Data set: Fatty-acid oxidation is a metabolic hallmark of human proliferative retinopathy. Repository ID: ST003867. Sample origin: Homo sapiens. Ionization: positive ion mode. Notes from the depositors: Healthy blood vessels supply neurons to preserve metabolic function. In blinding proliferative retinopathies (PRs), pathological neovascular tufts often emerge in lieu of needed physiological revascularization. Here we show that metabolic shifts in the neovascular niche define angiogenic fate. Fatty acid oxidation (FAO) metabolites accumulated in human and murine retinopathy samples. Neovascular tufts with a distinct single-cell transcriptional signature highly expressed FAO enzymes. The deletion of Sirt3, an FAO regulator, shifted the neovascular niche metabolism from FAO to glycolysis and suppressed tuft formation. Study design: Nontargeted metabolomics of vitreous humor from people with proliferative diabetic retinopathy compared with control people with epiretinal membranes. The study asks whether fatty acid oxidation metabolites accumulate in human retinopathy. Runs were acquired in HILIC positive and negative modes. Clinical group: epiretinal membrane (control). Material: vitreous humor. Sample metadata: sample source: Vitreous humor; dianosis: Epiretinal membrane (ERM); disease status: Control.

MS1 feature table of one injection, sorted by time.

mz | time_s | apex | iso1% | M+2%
129.018 | 161 | 1.3e6 | 5 | -
271.985 | 161 | 1.0e6 | 8 | 4
312.004 | 161 | 3.9e5 | - | -
142.123 | 161 | 3.6e5 | - | -
401.988 | 161 | 3.1e5 | 13 | -
156.029 | 161 | 1.9e5 | - | -
159.029 | 161 | 1.9e5 | - | -
288.253 | 161 | 1.5e5 | - | -
291.007 | 161 | 1.1e5 | - | -
443.015 | 161 | 1.0e5 | - | -
98.512 | 161 | 9.1e4 | - | -
374.041 | 162 | 1.3e6 | - | -
209.092 | 162 | 5.6e5 | - | -
85.028 | 162 | 4.0e5 | - | -
216.196 | 162 | 2.2e5 | - | -
171.121 | 162 | 1.8e5 | - | -
130.050 | 162 | 1.4e5 | - | -
184.046 | 162 | 1.4e5 | - | -
308.009 | 162 | 1.1e5 | - | -
182.985 | 162 | 9.5e4 | - | -
82.052 | 162 | 7.8e5 | - | -
123.079 | 162 | 7.0e5 | 5 | -
542.099 | 162 | 5.7e5 | 20 | -
146.980 | 162 | 5.0e5 | - | -
547.054 | 162 | 3.0e5 | 17 | -
558.094 | 162 | 9.0e4 | - | -
152.107 | 163 | 1.7e5 | - | -
213.160 | 163 | 1.4e5 | - | -
124.112 | 163 | 1.4e5 | - | -
110.020 | 163 | 1.3e5 | - | -
316.285 | 163 | 1.1e5 | - | -
188.128 | 163 | 2.8e5 | - | -
298.274 | 163 | 2.2e5 | 17 | -
141.041 | 163 | 2.0e5 | - | -
154.990 | 163 | 8.4e4 | - | -
155.047 | 164 | 8.8e4 | - | -
172.956 | 164 | 1.8e5 | - | -
245.174 | 164 | 1.5e5 | - | -
209.128 | 164 | 1.2e5 | - | -
199.021 | 165 | 1.0e6 | 7 | -
273.168 | 165 | 5.9e5 | 13 | -
321.131 | 165 | 4.2e5 | 17 | -
171.101 | 165 | 8.9e4 | - | -
85.076 | 165 | 3.8e5 | - | -
199.168 | 165 | 1.7e5 | - | -
251.185 | 165 | 1.4e5 | - | -
471.379 | 165 | 1.2e5 | 31 | -
383.039 | 166 | 1.9e5 | - | -
242.126 | 166 | 1.7e5 | - | -
158.118 | 166 | 1.6e5 | - | -
276.999 | 167 | 5.3e5 | 6 | -
221.003 | 167 | 2.0e5 | - | -
323.170 | 167 | 8.1e4 | - | -
547.054 | 168 | 6.9e5 | - | -
389.012 | 168 | 5.8e5 | 11 | 6
388.049 | 168 | 1.6e5 | - | -
165.076 | 169 | 1.7e5 | - | -
354.976 | 169 | 9.7e4 | - | -
372.129 | 169 | 1.2e6 | - | -
125.071 | 169 | 1.4e5 | - | -
135.080 | 170 | 4.9e5 | - | -
299.149 | 170 | 1.4e5 | - | -
129.055 | 170 | 1.3e5 | - | -
117.091 | 170 | 2.2e5 | - | -
333.045 | 171 | 2.0e5 | - | -
541.087 | 171 | 1.8e5 | - | -
271.045 | 171 | 1.5e5 | - | -
368.092 | 171 | 1.3e5 | - | -
179.128 | 171 | 1.1e5 | - | -
368.070 | 171 | 1.0e5 | - | -
193.143 | 171 | 2.6e5 | - | -
156.102 | 171 | 1.5e5 | - | -
237.006 | 172 | 1.0e6 | 7 | 3
85.076 | 172 | 3.4e5 | - | -
210.061 | 173 | 1.7e5 | - | -
410.039 | 173 | 1.0e5 | - | -
218.995 | 173 | 8.4e4 | - | -
384.077 | 173 | 1.5e6 | 12 | -
540.083 | 173 | 1.3e6 | 18 | -
396.114 | 173 | 7.0e5 | 15 | -
348.056 | 173 | 6.8e5 | 12 | -
557.110 | 173 | 5.9e5 | - | -
558.094 | 173 | 3.9e5 | - | -
330.046 | 173 | 3.3e5 | - | -
383.093 | 173 | 3.1e5 | - | -
716.115 | 173 | 2.9e5 | - | -
123.080 | 173 | 2.6e5 | - | -
398.093 | 173 | 1.9e5 | - | -
394.098 | 173 | 1.2e5 | - | -
296.098 | 173 | 9.4e4 | - | -
338.072 | 173 | 9.3e4 | - | -
314.983 | 174 | 1.5e5 | - | -
361.057 | 174 | 1.5e5 | 17 | -
225.168 | 174 | 9.2e4 | - | -
255.017 | 174 | 4.0e5 | - | -
263.003 | 175 | 1.2e5 | - | -
214.084 | 175 | 9.5e4 | - | -
298.040 | 175 | 9.1e4 | - | -
149.027 | 176 | 1.1e5 | - | -
543.102 | 177 | 2.5e5 | - | -
